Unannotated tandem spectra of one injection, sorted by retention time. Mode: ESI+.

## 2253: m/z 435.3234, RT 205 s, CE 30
#m/z,I
90.9773,874
166.8444,703
200.8905,1000
205.9682,716

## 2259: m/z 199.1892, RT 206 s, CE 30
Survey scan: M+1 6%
#m/z,I
74.0968,11
199.1894,1000

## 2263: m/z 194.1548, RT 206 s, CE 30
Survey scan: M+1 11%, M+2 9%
#m/z,I
98.0603,10
135.0446,42
194.1547,1000

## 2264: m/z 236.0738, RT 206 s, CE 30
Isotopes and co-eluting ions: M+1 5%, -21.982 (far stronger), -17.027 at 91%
#m/z,I
104.0709,494
141.0011,332
177.0669,51
219.0482,1000
236.0728,225

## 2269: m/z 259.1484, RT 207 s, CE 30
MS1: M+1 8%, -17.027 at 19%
#m/z,I
129.0550,909
193.9333,1000
222.8468,840

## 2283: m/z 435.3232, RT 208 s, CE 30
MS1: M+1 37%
#m/z,I
84.4113,616
200.8825,818
200.9014,1000
212.5972,670
233.3924,554
267.3683,680

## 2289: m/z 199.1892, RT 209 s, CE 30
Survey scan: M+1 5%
#m/z,I
74.0965,8
83.0857,7
199.1893,1000

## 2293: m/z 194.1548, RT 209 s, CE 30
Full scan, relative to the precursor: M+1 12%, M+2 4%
#m/z,I
98.0600,8
135.0445,47
194.1546,1000

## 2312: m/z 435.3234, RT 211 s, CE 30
#m/z,I
73.0152,647
149.0225,1000
166.0152,639
203.1100,936
269.0542,637
326.7426,775

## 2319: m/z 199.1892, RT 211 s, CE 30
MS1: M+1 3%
#m/z,I
74.0965,10
199.1893,1000

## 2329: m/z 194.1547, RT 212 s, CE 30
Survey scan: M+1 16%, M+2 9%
#m/z,I
98.0602,10
135.0446,43
194.1546,1000

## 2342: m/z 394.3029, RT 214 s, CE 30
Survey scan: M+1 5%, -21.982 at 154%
#m/z,I
149.0238,38
150.0283,23
200.9672,26
213.2250,22
262.2758,21
394.3018,1000

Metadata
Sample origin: Homo sapiens
Mass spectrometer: Thermo Q Exactive Plus Orbitrap
Time: time point 4
Method: CSH, positive mode
Material: jejunum lumen supernatant
Run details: factor: Time point 4
Dataset: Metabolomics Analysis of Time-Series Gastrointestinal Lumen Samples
